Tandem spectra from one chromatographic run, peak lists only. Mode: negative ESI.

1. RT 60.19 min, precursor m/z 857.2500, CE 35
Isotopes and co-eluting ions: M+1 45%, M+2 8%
813.180:100 587.198:10

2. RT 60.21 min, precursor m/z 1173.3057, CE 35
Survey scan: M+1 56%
1131.374:100 1130.693:87 1112.958:6 587.351:6 867.414:5 1152.327:5 1157.229:4

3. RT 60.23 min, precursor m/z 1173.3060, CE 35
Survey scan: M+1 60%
1129.207:100 1128.565:7 1087.313:4

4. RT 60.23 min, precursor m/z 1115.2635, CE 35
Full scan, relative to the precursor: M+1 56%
1029.318:100 1028.637:37 1072.971:22 840.428:7 1027.332:7 986.397:6 1031.017:5

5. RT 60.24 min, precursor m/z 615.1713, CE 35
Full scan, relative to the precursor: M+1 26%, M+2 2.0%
469.177:100 471.216:61 427.230:33 542.260:33 584.186:24 571.281:22 513.124:18 325.175:16 564.255:15 291.128:14 451.115:13 307.194:12 543.169:10 553.187:10

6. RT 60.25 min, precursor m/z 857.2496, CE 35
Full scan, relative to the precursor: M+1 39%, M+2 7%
813.352:100 812.695:11 587.234:11 633.406:7 651.721:4

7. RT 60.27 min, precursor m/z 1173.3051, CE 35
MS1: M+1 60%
1129.076:100

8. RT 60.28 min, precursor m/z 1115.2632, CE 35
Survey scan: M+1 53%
1029.278:100 1072.929:23 1028.424:22 1027.106:6 1030.943:4

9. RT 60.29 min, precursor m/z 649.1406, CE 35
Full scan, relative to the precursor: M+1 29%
605.145:100 631.138:23 617.328:5 587.421:4

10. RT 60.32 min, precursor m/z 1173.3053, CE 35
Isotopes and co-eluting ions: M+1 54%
1130.157:100 1088.210:6

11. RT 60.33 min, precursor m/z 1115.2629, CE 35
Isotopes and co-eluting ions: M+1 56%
1029.093:100 1028.259:19 1073.024:16 1072.280:5

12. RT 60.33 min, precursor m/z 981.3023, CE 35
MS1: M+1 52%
939.067:100 774.550:69 830.467:65 851.114:65 571.311:53 655.245:45 771.290:42 937.604:36 549.023:31 605.333:31 603.553:30 757.375:28 931.540:28 545.031:27

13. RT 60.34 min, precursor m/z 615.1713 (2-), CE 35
469.177:100 471.201:60 761.031:49 542.350:26 427.074:23 717.129:22 325.141:16 584.253:16 451.153:14 571.280:14 509.198:13 513.111:12 291.229:12 543.208:10

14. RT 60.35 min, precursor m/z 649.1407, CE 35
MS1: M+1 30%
605.129:100 631.229:19 616.255:6

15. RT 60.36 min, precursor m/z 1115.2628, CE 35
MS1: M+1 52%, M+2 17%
1027.073:100 1071.005:18 1029.058:5

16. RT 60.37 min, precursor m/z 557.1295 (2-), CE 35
513.130:100 535.139:4

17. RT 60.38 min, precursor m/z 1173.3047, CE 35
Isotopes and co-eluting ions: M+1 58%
1130.060:100

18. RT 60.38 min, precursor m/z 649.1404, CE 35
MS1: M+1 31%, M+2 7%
605.166:100 616.175:31 631.196:14 617.325:10

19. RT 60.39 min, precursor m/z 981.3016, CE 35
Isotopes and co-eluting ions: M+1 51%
629.459:100 937.321:75 673.179:75 963.298:70 461.236:28 799.435:28 309.072:21 893.513:17 701.285:13 945.425:12 816.856:12 365.049:11 895.253:10 805.424:10

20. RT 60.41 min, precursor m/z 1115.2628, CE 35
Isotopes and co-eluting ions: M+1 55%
1027.198:100 1070.935:18 1028.943:6

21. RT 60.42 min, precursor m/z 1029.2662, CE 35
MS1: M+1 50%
985.075:100

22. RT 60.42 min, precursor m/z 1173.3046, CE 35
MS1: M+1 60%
1130.207:100 1129.552:20

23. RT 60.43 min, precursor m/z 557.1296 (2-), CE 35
513.071:100

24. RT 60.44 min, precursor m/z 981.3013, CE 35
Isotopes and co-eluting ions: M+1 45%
963.181:100 461.226:73 386.976:38 921.446:35 617.370:34 787.521:30 967.823:25 325.110:25 705.158:24 721.643:22 784.419:20 800.623:20 563.222:18 516.217:16

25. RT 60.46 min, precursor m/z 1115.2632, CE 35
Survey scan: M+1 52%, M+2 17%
1027.107:100 1070.816:19 1028.909:6 985.152:4

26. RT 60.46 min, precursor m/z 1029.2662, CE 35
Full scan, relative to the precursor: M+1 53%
985.058:100

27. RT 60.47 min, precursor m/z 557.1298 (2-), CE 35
513.084:100 535.111:5

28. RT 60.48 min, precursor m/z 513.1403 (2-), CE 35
349.196:100 163.069:46 469.274:42 367.182:29 491.205:21 291.138:19 409.124:13 210.992:12 771.226:9 307.135:7 881.041:5 187.131:5 495.064:4

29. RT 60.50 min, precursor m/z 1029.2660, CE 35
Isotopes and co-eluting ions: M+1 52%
985.113:100

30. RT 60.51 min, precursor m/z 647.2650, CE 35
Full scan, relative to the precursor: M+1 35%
615.148:100 571.208:16 523.282:6

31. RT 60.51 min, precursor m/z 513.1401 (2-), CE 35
349.216:100 469.147:47 163.053:47 291.091:36 367.115:28 491.177:17 409.150:15 211.106:14 771.117:11 495.267:7 881.146:5 307.167:5

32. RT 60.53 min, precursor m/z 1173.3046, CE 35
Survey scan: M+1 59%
1131.105:100 1113.308:7 1129.589:5

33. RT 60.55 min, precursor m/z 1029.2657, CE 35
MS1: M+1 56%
987.066:100

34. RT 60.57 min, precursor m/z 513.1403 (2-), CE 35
349.089:100 469.120:47 163.067:42 291.062:30 367.138:28 491.196:24 211.208:11 771.238:11 409.229:8 187.046:8 881.223:6 307.149:6 338.189:5 495.362:5

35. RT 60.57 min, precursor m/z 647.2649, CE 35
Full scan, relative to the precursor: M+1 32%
616.233:100 615.394:26 572.344:14 524.198:6

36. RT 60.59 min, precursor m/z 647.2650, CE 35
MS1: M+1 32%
615.171:100 571.250:16 523.280:6

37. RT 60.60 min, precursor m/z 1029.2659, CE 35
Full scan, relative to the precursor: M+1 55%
987.203:100 986.416:13 985.225:5

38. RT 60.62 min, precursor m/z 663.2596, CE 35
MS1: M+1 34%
539.091:100 631.286:49 275.024:23 527.321:13 387.311:10 507.147:8 357.295:7 630.549:7 619.409:7 645.168:5 526.132:4

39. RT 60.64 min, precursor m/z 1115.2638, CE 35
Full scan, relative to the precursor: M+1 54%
1027.978:100 1071.822:25 1029.970:4

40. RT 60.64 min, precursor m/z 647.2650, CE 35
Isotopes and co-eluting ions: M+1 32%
616.271:100 615.492:40 572.343:18 524.230:7

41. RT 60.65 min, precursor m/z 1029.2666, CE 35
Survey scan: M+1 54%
987.070:100

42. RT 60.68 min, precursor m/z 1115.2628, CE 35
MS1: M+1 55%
1028.227:100 1071.806:45 1027.462:31

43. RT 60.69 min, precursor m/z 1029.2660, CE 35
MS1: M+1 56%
986.111:100 985.285:26

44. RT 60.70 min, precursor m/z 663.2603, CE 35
539.075:100 631.295:42 275.119:32 387.231:13 619.258:9 357.082:9 527.210:9 507.262:8 257.062:7 645.319:6 274.110:4

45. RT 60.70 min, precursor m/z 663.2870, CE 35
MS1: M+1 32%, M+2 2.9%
539.223:100 631.284:39 275.069:26 387.259:10 527.263:8 357.210:8 507.244:8 645.180:7 257.037:4

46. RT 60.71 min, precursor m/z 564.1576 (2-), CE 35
269.022:100 431.214:21 270.093:19 533.176:16 761.181:14 291.181:13 367.131:12 491.243:11 717.229:10 965.113:7 469.229:5 983.205:5 513.339:5 443.194:5

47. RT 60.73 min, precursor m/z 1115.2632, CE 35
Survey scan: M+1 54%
1028.226:100 1072.021:40 1027.431:24 1071.139:9 1029.735:4

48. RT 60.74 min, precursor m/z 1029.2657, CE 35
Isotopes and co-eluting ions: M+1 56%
986.006:100

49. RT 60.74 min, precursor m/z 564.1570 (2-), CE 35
269.081:100 431.163:21 491.260:18 270.120:17 533.250:15 291.060:12 761.102:12 717.261:12 367.107:11 469.176:7 432.203:5 492.229:5 965.168:5 311.159:4

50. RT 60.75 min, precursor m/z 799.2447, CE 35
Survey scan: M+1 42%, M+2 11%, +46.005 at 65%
631.080:100 587.292:71 563.277:58 605.233:28 755.230:13

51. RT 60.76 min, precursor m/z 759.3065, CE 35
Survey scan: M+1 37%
715.306:100

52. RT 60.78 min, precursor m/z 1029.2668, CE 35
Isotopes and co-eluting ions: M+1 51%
986.247:100 985.449:15

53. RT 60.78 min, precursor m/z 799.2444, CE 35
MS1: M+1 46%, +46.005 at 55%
631.150:100 587.201:93 563.173:83 605.250:49 755.394:18 754.562:4

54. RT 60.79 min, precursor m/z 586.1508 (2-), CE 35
564.218:100 542.385:5 254.988:5

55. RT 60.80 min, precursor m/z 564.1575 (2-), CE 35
269.063:100 491.286:21 270.113:20 533.407:19 431.131:19 291.130:15 367.220:14 469.195:11 761.197:11 983.173:11 717.340:10 965.205:5

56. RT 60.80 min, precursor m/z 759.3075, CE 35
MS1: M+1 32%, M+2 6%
715.278:100

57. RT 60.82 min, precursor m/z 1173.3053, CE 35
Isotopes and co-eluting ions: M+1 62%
1129.068:100 717.240:12 761.017:12 469.286:9 659.081:4

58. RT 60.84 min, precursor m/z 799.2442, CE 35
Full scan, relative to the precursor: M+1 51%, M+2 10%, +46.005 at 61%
587.142:100 631.127:89 563.162:66 605.225:46 755.329:12 766.887:4

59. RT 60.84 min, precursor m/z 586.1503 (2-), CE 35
564.134:100 542.438:6 255.076:5

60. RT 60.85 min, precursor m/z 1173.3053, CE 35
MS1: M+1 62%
1130.984:100 719.205:24 1044.398:12 718.367:7 1045.885:6 760.845:6 452.264:5 665.478:5 1157.665:4 762.308:4

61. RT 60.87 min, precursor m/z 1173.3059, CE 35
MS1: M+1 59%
1129.141:100 717.297:18 760.908:14 469.133:9

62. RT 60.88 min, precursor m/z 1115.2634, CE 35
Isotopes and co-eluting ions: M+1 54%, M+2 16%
1029.081:100 1072.940:37 1028.311:14 1030.977:7 987.340:6 1042.045:5 1027.106:4 515.221:4 939.480:4

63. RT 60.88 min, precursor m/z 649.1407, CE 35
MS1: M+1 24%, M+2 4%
605.212:100 616.212:77 617.215:21 572.343:12 631.115:7 573.320:6

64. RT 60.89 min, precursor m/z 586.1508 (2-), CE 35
564.179:100 541.279:5 542.531:5 255.155:5

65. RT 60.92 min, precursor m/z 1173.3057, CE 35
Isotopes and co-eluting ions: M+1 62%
1129.192:100 761.132:32 717.229:18 469.127:12 1128.387:9 965.087:6 1155.488:5

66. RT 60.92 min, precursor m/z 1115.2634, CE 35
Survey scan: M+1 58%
1029.255:100 1072.896:50 1028.451:25 1098.412:4

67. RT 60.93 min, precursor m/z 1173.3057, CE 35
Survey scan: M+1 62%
1130.121:100 762.308:11 717.100:8 718.352:7 1156.023:6 469.318:6

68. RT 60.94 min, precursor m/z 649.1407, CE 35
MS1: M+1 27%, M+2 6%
605.271:100 616.313:26 617.272:12 604.341:9 631.354:6 572.391:5

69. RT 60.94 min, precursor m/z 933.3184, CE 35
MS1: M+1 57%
757.318:100 397.161:47 415.226:33 417.285:33 799.232:27 355.068:22 889.330:21 400.137:19 295.179:17 739.166:16 499.072:11 771.411:8 515.047:7 265.147:7

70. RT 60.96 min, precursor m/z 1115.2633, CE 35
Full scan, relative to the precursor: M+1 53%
1027.096:100 1070.971:35 1028.918:5

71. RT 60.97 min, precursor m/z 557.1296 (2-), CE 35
513.166:100 534.996:12

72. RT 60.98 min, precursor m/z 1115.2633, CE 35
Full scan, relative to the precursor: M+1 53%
1029.099:100 1073.142:33 1072.538:26 1028.021:10 1027.218:6 987.369:5 1098.773:4 659.540:4

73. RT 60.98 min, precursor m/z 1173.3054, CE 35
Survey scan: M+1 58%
1130.150:100 1129.520:23 760.988:15 469.166:12 762.232:10 718.108:9 1088.060:8 558.300:6 965.631:5

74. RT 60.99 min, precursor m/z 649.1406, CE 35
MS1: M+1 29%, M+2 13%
605.270:100 616.419:19 604.226:8 615.728:8 617.140:6 631.109:5

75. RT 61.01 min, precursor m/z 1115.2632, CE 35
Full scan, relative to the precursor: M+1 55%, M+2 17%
1027.074:100 1071.089:33

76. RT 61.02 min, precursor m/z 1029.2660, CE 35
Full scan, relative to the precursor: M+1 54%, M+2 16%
985.115:100

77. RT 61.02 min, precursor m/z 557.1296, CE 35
513.085:100 535.004:10 471.191:4

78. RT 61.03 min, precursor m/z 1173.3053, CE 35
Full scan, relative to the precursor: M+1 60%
1130.078:100 762.085:9 717.326:6 660.137:6 718.251:5 1088.000:5

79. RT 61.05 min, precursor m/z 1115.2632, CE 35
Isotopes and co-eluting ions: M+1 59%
1027.104:100 1071.054:39 1026.494:5 1070.307:5

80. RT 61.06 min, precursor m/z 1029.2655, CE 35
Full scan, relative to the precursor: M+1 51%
985.191:100

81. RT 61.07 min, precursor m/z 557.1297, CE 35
513.230:100 535.005:11

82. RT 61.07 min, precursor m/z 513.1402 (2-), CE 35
349.078:100 163.053:48 469.129:47 367.118:37 291.042:33 211.020:16 771.064:14 881.206:12 495.279:11 491.272:10 863.155:9 659.185:7 381.304:6 440.603:5

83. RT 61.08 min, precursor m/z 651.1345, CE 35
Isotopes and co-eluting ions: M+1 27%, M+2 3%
299.061:100 298.067:52 284.077:40 283.236:33 285.062:21 255.053:17 297.102:15 326.969:14 633.350:11 489.178:10 429.011:10 341.062:9 607.212:8 271.124:7

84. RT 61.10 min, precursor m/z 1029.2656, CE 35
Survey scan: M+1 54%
985.037:100

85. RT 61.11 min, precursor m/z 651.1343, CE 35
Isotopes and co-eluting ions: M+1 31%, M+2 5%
299.133:100 298.090:51 284.082:43 283.062:32 285.153:24 255.019:16 271.113:13 296.977:10 429.180:10 489.131:9 227.068:8 327.076:8 633.393:8 623.225:6

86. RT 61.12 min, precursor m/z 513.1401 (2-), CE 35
349.123:100 163.009:44 469.140:42 367.070:27 291.157:24 211.169:18 881.151:13 862.960:8 770.991:8 659.197:7 325.041:6 186.991:5 409.237:4

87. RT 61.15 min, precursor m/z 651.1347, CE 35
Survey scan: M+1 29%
299.118:100 298.082:54 284.055:41 285.061:26 283.084:24 255.092:20 297.009:15 271.131:13 489.165:11 429.192:9 327.220:9 633.312:8 341.195:7 443.190:6

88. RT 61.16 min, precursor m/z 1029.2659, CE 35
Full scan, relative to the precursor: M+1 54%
987.177:100 943.775:5 986.064:4

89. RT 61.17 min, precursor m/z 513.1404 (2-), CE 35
349.119:100 163.063:57 469.079:41 291.119:27 367.110:25 211.110:13 881.055:11 771.085:8 495.324:6 381.216:6 659.089:6 863.056:5 491.418:5 467.045:4

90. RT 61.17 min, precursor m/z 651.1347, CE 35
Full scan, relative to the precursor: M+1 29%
299.108:100 300.089:51 298.153:49 285.119:42 284.090:41 283.223:26 297.261:18 271.119:13 634.277:12 255.954:11 286.220:10 255.076:10 633.248:9 429.231:7

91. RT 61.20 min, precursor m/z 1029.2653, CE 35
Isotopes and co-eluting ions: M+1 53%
987.108:100 985.996:11 980.893:6 630.894:5

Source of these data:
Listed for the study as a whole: Petroselinum crispum, blank sample
Instrument: LTQ-FT (Thermo Fisher Scientific)
Run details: cultivar: Paramount; treatment: greenhouse grown, 15N labeled; tissue: shoot; organism: Petroselinum crispum
Data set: LC-MS analysis of parsley
Accession: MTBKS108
